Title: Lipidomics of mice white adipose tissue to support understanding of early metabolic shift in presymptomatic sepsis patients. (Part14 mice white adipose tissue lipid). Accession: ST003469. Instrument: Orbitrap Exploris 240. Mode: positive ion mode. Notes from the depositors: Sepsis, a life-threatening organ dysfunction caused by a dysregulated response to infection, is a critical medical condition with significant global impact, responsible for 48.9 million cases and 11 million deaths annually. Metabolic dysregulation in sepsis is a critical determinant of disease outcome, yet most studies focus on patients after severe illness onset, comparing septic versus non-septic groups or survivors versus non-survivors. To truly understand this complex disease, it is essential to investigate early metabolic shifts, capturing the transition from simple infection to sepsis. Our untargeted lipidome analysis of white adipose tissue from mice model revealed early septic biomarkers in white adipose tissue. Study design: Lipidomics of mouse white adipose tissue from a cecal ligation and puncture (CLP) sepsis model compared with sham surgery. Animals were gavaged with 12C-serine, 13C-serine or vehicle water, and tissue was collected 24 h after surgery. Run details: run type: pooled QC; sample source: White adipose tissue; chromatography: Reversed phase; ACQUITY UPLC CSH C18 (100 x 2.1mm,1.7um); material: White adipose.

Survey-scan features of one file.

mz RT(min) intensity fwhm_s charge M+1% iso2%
686.255 2.93 2.8e6 6 - - -
644.208 2.93 2.2e6 7 - - -
672.241 2.94 7.2e6 8 1 44 -
285.010 2.94 6.6e6 5 - - -
207.033 2.94 4.9e6 5 - - -
315.093 2.94 4.5e6 4 - - -
652.123 2.96 4.4e6 6 1 60 -
358.067 2.96 3.4e6 6 - - -
226.042 2.96 2.5e6 5 - - -
685.258 2.97 6.0e6 6 - - -
684.257 2.97 5.3e6 8 - - -
765.161 3.01 2.0e6 4 - - -
312.362 3.01 1.5e6 4 - - -
746.597 3.02 2.1e6 2 - - -
764.159 3.02 2.1e6 5 - - -
580.106 3.02 1.2e6 5 - - -
443.268 3.03 2.9e6 3 - - -
763.567 3.03 2.8e6 3 - - -
515.329 3.03 1.8e6 4 1 42 -
579.106 3.03 1.6e6 5 - - -
588.418 3.03 1.2e6 5 1 52 -
598.117 3.03 9.6e5 5 - - -
214.918 3.04 2.9e6 3 - - -
255.944 3.04 1.3e6 3 - - -
704.191 3.04 1.3e6 5 - - -
411.243 3.04 9.3e5 5 - - -
469.232 3.04 8.9e5 3 - - -
425.152 3.04 6.9e5 3 - - -
443.162 3.04 6.7e5 3 - - -
210.110 3.04 6.0e5 4 - - -
702.374 3.04 6.0e5 3 - - -
537.310 3.04 6.0e5 3 - - -
450.201 3.04 5.5e5 3 - - -
441.125 3.04 5.5e5 3 - - -
232.928 3.05 1.4e6 4 - - -
506.192 3.05 1.3e6 3 1 30 -
705.194 3.05 1.0e6 4 1 65 -
716.427 3.05 8.1e5 3 - - -
548.372 3.05 7.7e5 4 - - -
466.179 3.05 6.2e5 3 - - -
385.117 3.05 6.0e5 3 - - -
855.211 3.06 6.1e5 4 1 43 -
778.211 3.08 1.2e6 5 1 65 67
688.161 3.10 4.6e6 4 1 66 48
671.135 3.10 3.0e6 4 1 69 52
653.124 3.10 1.0e6 5 - - -
654.125 3.10 7.2e5 4 1 56 -
834.275 3.10 6.9e5 3 1 60 41
633.151 3.11 1.3e6 3 1 58 -
582.207 3.11 9.5e5 5 - - -
820.222 3.11 6.2e5 3 - - -
559.131 3.11 5.7e5 3 - - -
487.376 3.12 1.0e6 5 1 29 -
770.668 3.12 9.9e5 2 - - -
447.383 3.12 9.5e5 5 1 32 -
764.159 3.13 4.3e6 3 1 76 56
729.122 3.13 8.5e5 3 1 73 63
560.371 3.13 5.8e5 5 1 54 -
768.578 3.14 6.8e5 5 - - -
507.365 3.14 6.2e5 5 1 31 -
739.606 3.15 4.0e6 3 1 39 -
736.597 3.15 3.6e6 3 2 92 -
791.548 3.15 2.8e6 3 1 48 38
341.305 3.15 2.2e6 5 1 23 -
770.535 3.15 2.0e6 4 1 53 13
818.566 3.15 1.9e6 3 1 45 -
1121.866 3.15 1.9e6 3 1 56 -
397.271 3.15 1.4e6 3 1 24 -
741.092 3.15 1.2e6 3 - - -
785.598 3.15 9.9e5 3 1 55 -
1037.827 3.15 9.3e5 3 1 87 21
443.268 3.16 6.2e6 5 1 26 5
741.641 3.16 2.5e6 5 - - -
769.575 3.16 2.3e6 5 1 50 -
359.316 3.16 2.1e6 5 1 25 -
840.158 3.16 1.6e6 4 1 81 66
741.581 3.16 1.2e6 4 1 48 -
853.538 3.16 8.6e5 5 1 39 -
427.290 3.16 8.1e5 4 1 25 -
984.209 3.16 5.5e5 3 - - -
763.566 3.17 5.5e6 5 1 50 15
746.595 3.17 5.2e6 5 - - -
762.569 3.17 1.3e6 5 - - -
694.484 3.17 1.1e6 5 1 50 -
371.240 3.17 9.7e5 6 1 23 -
765.608 3.17 6.1e5 5 1 45 -
229.180 3.18 1.0e6 3 - - -
477.355 3.18 9.1e5 4 - - -
695.096 3.18 8.7e5 4 1 50 47
511.256 3.18 8.4e5 6 - - -
448.099 3.18 7.3e5 5 - - -
357.049 3.19 1.2e6 5 1 27 -
373.081 3.19 1.1e6 4 - - -
706.170 3.19 1.0e6 4 1 62 -
396.232 3.19 6.7e5 5 1 29 -
597.115 3.20 2.7e6 4 - - -
579.105 3.20 2.3e6 6 1 51 32
598.116 3.20 1.9e6 4 - - -
599.114 3.20 1.3e6 4 1 53 -
745.577 3.20 6.0e5 3 - - -
718.172 3.20 5.8e5 3 - - -
642.175 3.21 2.2e6 3 1 58 -
657.191 3.21 8.1e5 5 - - -
656.191 3.21 8.0e5 5 - - -
564.251 3.24 2.6e6 3 1 54 31
203.086 3.24 1.8e6 5 - - -
462.147 3.24 7.3e5 3 - - -
341.018 3.24 6.1e5 5 - - -
202.078 3.25 6.5e6 6 - - -
635.129 3.25 4.7e6 4 1 51 34
686.236 3.25 3.1e6 4 1 64 43
672.219 3.25 2.8e6 4 1 65 46
359.029 3.25 2.3e6 5 1 29 14
651.102 3.25 2.1e6 4 1 59 37
659.205 3.26 6.4e6 3 1 62 25
595.135 3.26 4.9e6 4 - - -
582.208 3.26 4.8e6 4 1 43 32
523.096 3.26 4.7e6 3 - - -
596.136 3.26 3.4e6 3 - - -
391.284 3.26 2.9e6 3 1 26 -
524.098 3.26 2.6e6 3 1 55 22
597.137 3.26 2.3e6 3 - - -
464.374 3.26 1.6e6 3 - - -
563.073 3.26 9.2e5 4 1 51 32
475.003 3.26 8.5e5 3 - - -
415.037 3.27 4.9e6 4 1 38 24
537.149 3.27 4.8e6 4 - - -
538.149 3.27 2.8e6 3 - - -
559.131 3.27 2.1e6 5 1 52 37
575.105 3.27 1.8e6 5 1 55 44
539.147 3.27 1.6e6 5 1 34 16
536.165 3.27 1.1e6 3 - - -
621.101 3.27 8.0e5 5 - - -
240.096 3.27 6.7e5 33 - - -
581.194 3.27 6.5e5 3 - - -
580.193 3.27 6.3e5 4 - - -
524.131 3.28 5.3e6 3 1 51 35
507.103 3.28 4.4e6 3 1 48 34
596.223 3.28 1.8e6 6 1 47 33
505.086 3.28 1.2e6 3 - - -
834.274 3.28 9.6e5 5 1 74 46
579.196 3.28 8.6e5 3 - - -
568.192 3.29 5.6e6 3 1 54 44
431.068 3.29 3.5e6 5 1 33 24
764.159 3.29 2.2e6 5 1 68 48
684.257 3.29 2.2e6 4 1 59 36
299.062 3.29 2.1e6 5 1 24 15
379.321 3.29 1.2e6 7 1 27 -
241.074 3.29 8.8e5 5 - - -
642.210 3.29 7.4e5 5 1 63 -
281.053 3.29 6.9e5 7 - - -
806.243 3.29 6.5e5 4 1 70 -
360.362 3.29 6.1e5 40 - - -
672.244 3.30 9.0e5 4 1 36 -
633.150 3.31 2.1e6 5 1 50 44
653.126 3.31 7.3e5 8 1 50 -
689.162 3.32 2.3e6 6 1 65 25
649.124 3.32 1.8e6 5 1 61 50
671.135 3.32 6.1e5 5 - - -
259.190 3.33 5.7e6 3 1 17 -
840.157 3.33 5.6e6 3 1 73 59
444.405 3.33 3.2e6 4 1 25 5
416.374 3.33 3.0e6 4 1 30 -
409.272 3.33 2.1e6 3 1 24 -
430.389 3.33 1.5e6 4 1 27 -
241.180 3.33 1.1e6 3 1 13 -
388.342 3.33 8.9e5 3 1 23 -
763.606 3.33 6.7e5 3 - - -
263.237 3.33 5.9e5 4 - - -
295.263 3.33 5.6e5 4 - - -
896.220 3.34 1.3e6 5 1 82 68
868.189 3.34 1.2e6 3 1 72 65
690.138 3.36 2.4e6 3 1 68 53
381.337 3.36 1.7e6 4 1 25 -
398.363 3.36 1.2e6 3 1 24 -
211.206 3.36 1.2e6 4 1 13 -
588.447 3.37 9.6e5 3 1 35 -
674.287 3.39 6.9e5 4 1 33 -
613.146 3.40 1.2e6 3 - - -
524.130 3.40 8.6e5 3 1 52 -
778.211 3.41 3.6e6 5 1 69 57
452.446 3.41 1.3e6 3 1 27 -
596.161 3.43 1.2e6 2 - - -
499.107 3.43 1.1e6 3 1 36 33
299.062 3.44 5.4e6 5 1 22 12
649.124 3.44 2.6e6 3 1 52 -
461.151 3.44 2.5e6 4 1 45 25
298.082 3.44 2.0e6 4 - - -
482.173 3.44 1.4e6 4 1 28 -
221.084 3.44 1.4e6 4 - - -
299.078 3.44 1.3e6 4 - - -
506.209 3.44 1.3e6 3 1 38 22
239.095 3.44 1.1e6 4 - - -
375.095 3.44 6.5e5 4 - - -
362.298 3.45 6.7e6 4 2 45 -
611.168 3.45 6.4e6 3 - - -
670.242 3.45 5.5e6 4 1 47 19
429.089 3.45 5.4e6 3 1 41 24
684.257 3.45 4.2e6 3 1 64 -
612.168 3.45 4.2e6 3 - - -
